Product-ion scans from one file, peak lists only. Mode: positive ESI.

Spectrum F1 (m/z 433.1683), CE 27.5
peak_list = {433.1681: 100, 301.1261: 3, 86.0970: 2, 72.0816: 1, 131.0496: 1}

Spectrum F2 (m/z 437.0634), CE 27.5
peak_list = {151.0754: 100, 91.0545: 74, 115.8555: 60, 299.7566: 54, 65.9851: 51, 120.0381: 51}

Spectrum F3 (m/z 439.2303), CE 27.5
peak_list = {439.2300: 100, 351.1792: 2, 353.1570: 2, 85.0290: 1, 69.0706: 1, 97.0290: 1, 259.0856: 1, 57.0344: 1, 73.0292: 1, 69.0342: 1, 111.1172: 1, 115.0390: 1, 331.0708: 1}

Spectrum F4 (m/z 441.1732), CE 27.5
peak_list = {441.1730: 100, 287.0373: 62, 289.0531: 33, 397.1833: 9, 70.0659: 8, 243.0482: 7, 229.1550: 6, 69.0706: 5, 86.0972: 4, 193.1204: 4, 245.0636: 2, 288.0402: 2, 120.0815: 2, 93.0703: 2, 129.1273: 2, 271.0427: 2, 185.1650: 2, 213.1602: 1, 107.0860: 1, 201.0370: 1, 143.0194: 1, 398.1880: 1, 72.0815: 1, 95.0862: 1, 185.0425: 1, 355.1733: 1, 116.0712: 1, 203.0530: 1, 67.0551: 1, 85.0290: 1, 91.0546: 1, 97.0289: 1, 111.1170: 1, 69.0340: 1, 79.0549: 1, 119.0195: 1}

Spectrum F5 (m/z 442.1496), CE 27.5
peak_list = {411.1071: 100, 137.0233: 61, 274.0837: 12, 306.0876: 9, 412.1110: 5, 230.0936: 5, 107.0130: 5, 309.1115: 5, 336.0979: 4, 322.0820: 4, 231.0649: 4, 245.0802: 3, 305.0789: 3, 307.0601: 3, 321.0742: 3, 291.0653: 3, 337.1056: 3, 277.0848: 3, 79.0184: 3, 251.0706: 3, 335.0914: 2, 363.0861: 2, 263.0699: 2, 367.1175: 2, 381.0975: 2, 109.0287: 2, 279.0645: 2, 353.1025: 2, 235.0753: 2, 257.0802: 2, 278.0939: 2, 223.0751: 1, 352.0944: 1, 172.0514: 1, 293.0793: 1, 294.0862: 1}

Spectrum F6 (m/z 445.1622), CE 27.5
peak_list = {445.1611: 100, 134.0809: 8, 151.0755: 5, 303.1984: 5, 95.0860: 4, 81.0703: 4, 359.0273: 4, 55.0550: 4, 165.0905: 4, 426.6924: 4, 70.9650: 4, 105.9563: 3, 129.0705: 3}

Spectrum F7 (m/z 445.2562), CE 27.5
peak_list = {445.2560: 100, 427.2451: 2, 113.0001: 1}

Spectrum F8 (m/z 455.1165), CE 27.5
peak_list = {455.1161: 100, 112.8962: 3}

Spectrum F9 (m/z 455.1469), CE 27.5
peak_list = {455.1404: 100, 116.9860: 55, 98.9758: 50, 135.0442: 48, 95.0859: 35, 81.0704: 32, 67.0550: 32, 395.2258: 32, 107.0865: 31, 79.0552: 29, 69.0706: 27, 93.0706: 27, 134.9957: 25, 365.2232: 24}

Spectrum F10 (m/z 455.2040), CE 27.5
peak_list = {455.2035: 100, 367.1437: 2, 56.9657: 2, 98.9757: 2, 85.0288: 2, 71.0499: 2, 146.0274: 1, 208.9726: 1, 223.1017: 1, 275.1184: 1, 86.0318: 1, 93.0701: 1, 105.0706: 1, 107.0856: 1, 69.0344: 1, 90.0023: 1}

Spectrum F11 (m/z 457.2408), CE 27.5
peak_list = {457.2408: 100, 70.0659: 1, 325.0715: 1, 379.0813: 1, 86.0969: 1, 151.0754: 1, 277.1783: 1, 279.1938: 1, 137.0599: 1, 295.1875: 1, 439.2376: 1, 81.0343: 1, 127.0391: 1, 201.0380: 1, 203.0523: 1}

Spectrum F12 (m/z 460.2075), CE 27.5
peak_list = {151.0752: 100, 55.0550: 80, 81.0704: 46, 91.0547: 45, 68.0600: 43, 137.0594: 42, 434.0561: 41, 69.0706: 41, 125.0962: 40, 127.0965: 39, 152.0822: 38, 176.7990: 38, 95.0865: 35}

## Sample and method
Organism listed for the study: Rostellularia procumbens
Mass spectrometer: Q Exactive
Title: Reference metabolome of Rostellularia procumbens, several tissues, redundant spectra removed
